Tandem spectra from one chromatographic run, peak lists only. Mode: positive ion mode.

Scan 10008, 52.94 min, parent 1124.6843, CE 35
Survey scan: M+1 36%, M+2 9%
m/z, RelativeIntensity
994.5417, 7
995.6844, 8
1065.6503, 86
1066.6040, 100
1105.7122, 20
1106.6527, 29

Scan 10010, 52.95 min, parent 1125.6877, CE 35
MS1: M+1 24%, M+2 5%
m/z, RelativeIntensity
995.6960, 5
996.6665, 6
1066.5723, 76
1067.6210, 100
1106.6348, 17
1107.6270, 25

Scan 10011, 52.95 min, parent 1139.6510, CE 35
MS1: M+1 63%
m/z, RelativeIntensity
1010.5011, 4
1081.5793, 100
1121.6038, 40

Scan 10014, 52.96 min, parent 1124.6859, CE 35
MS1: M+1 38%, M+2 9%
m/z, RelativeIntensity
994.5598, 7
995.6464, 7
1038.6637, 4
1065.7004, 98
1066.6520, 100
1105.6541, 25
1106.6292, 25

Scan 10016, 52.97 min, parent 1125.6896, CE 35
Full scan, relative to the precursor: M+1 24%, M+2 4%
m/z, RelativeIntensity
996.6851, 6
1065.9822, 7
1066.6716, 37
1067.6284, 100
1106.5969, 9
1107.6887, 25

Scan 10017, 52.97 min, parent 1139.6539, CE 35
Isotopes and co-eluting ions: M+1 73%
m/z, RelativeIntensity
1010.4602, 4
1081.5530, 100
1121.5847, 38

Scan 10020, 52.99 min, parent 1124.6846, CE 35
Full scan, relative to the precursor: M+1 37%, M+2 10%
m/z, RelativeIntensity
994.6038, 6
995.6448, 8
1038.6963, 4
1065.6985, 88
1066.6343, 100
1096.6857, 4
1105.6139, 19
1106.5778, 25

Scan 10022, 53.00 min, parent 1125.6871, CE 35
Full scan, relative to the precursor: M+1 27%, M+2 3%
m/z, RelativeIntensity
995.6365, 6
996.6770, 6
1066.5942, 100
1067.6338, 88
1106.6578, 22
1107.6428, 23

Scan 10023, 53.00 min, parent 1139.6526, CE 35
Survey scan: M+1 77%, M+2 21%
m/z, RelativeIntensity
1010.5294, 5
1081.5780, 100
1121.5995, 35

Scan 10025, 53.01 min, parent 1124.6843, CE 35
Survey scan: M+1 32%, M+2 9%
m/z, RelativeIntensity
994.5642, 5
995.5885, 7
1065.6885, 57
1066.6470, 100
1105.6635, 13
1106.6005, 25

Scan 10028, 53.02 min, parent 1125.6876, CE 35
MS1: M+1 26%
m/z, RelativeIntensity
996.5642, 7
1066.5604, 45
1067.5996, 100
1106.9545, 11
1107.7471, 21

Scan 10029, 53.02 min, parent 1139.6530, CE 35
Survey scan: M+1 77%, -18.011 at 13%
m/z, RelativeIntensity
1010.4946, 4
1080.9146, 9
1081.6166, 100
1121.6416, 37

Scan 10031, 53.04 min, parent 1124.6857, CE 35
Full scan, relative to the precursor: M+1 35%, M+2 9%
m/z, RelativeIntensity
994.6023, 6
995.7015, 5
1065.6350, 73
1066.6335, 100
1105.7257, 16
1106.6814, 24

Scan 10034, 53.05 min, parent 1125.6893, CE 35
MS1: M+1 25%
m/z, RelativeIntensity
995.6178, 8
996.6528, 6
1038.6145, 4
1066.0675, 23
1066.7465, 100
1067.6951, 98
1096.6177, 4
1106.6547, 23
1107.7067, 31

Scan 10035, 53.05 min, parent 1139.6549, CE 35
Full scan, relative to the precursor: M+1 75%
m/z, RelativeIntensity
1081.5939, 100
1121.6062, 37

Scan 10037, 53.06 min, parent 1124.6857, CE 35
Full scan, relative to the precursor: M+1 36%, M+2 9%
m/z, RelativeIntensity
994.5610, 7
995.6665, 8
1065.6339, 81
1066.6132, 100
1096.6438, 4
1105.6841, 20
1106.7231, 27

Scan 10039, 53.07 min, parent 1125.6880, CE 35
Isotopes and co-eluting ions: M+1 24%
m/z, RelativeIntensity
995.6467, 4
996.6808, 8
1039.5801, 4
1065.9015, 6
1066.7301, 66
1067.6335, 100
1106.6238, 12
1107.6770, 30

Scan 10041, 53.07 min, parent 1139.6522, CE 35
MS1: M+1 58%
m/z, RelativeIntensity
1081.5820, 100
1121.5671, 42

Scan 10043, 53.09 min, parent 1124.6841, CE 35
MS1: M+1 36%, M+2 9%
m/z, RelativeIntensity
994.5564, 7
995.6331, 7
1038.6799, 4
1065.6809, 98
1066.6655, 100
1105.6548, 22
1106.6741, 26

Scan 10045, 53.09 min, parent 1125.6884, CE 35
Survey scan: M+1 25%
m/z, RelativeIntensity
995.5934, 8
996.6466, 5
1065.9866, 13
1066.6884, 100
1067.6316, 78
1106.6500, 26
1107.6429, 21

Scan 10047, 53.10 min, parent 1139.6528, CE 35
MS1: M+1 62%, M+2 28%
m/z, RelativeIntensity
1081.5632, 100
1121.6494, 36

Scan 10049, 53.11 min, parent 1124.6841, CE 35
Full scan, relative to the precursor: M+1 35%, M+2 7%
m/z, RelativeIntensity
994.6284, 7
995.5850, 6
1065.6770, 100
1066.6475, 86
1105.6897, 23
1106.6824, 23

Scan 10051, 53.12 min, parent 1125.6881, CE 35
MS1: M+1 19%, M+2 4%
m/z, RelativeIntensity
995.6764, 8
996.6494, 8
1039.6436, 4
1066.0625, 19
1066.8137, 100
1067.6726, 97
1097.7794, 4
1106.6691, 22
1107.6578, 33

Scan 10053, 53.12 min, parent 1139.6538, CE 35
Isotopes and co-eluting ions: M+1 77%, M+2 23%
m/z, RelativeIntensity
1081.5521, 100
1121.5850, 38

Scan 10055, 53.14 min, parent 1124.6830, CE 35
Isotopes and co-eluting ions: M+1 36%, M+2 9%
m/z, RelativeIntensity
994.5627, 7
995.6354, 7
1065.6824, 100
1066.6230, 97
1105.6719, 23
1106.6580, 24

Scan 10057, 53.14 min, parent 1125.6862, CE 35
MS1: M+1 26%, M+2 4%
m/z, RelativeIntensity
995.6223, 6
996.6144, 5
1066.5999, 100
1067.6322, 73
1106.6084, 24
1107.7346, 20

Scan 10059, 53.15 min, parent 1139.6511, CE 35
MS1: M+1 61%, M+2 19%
m/z, RelativeIntensity
1081.5798, 100
1121.5995, 39

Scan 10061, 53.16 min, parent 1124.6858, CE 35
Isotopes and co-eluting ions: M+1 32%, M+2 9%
m/z, RelativeIntensity
995.6439, 6
1065.5748, 44
1066.5786, 100
1105.6445, 10
1106.6337, 24

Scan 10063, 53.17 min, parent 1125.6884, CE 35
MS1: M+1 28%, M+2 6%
m/z, RelativeIntensity
995.6741, 6
996.6660, 9
1039.6764, 4
1065.7830, 7
1066.6378, 74
1067.6178, 100
1106.6655, 15
1107.6641, 29

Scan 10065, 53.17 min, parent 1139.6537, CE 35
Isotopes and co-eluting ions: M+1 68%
m/z, RelativeIntensity
1081.5853, 100
1121.5625, 42

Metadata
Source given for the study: Brassica oleracea var. capitata
Acquired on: LTQ-FT (Thermo Fisher Scientific)
Sample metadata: organism: Brassica oleracea var. capitata; cultivar: T-767; tissue: leaf
Dataset: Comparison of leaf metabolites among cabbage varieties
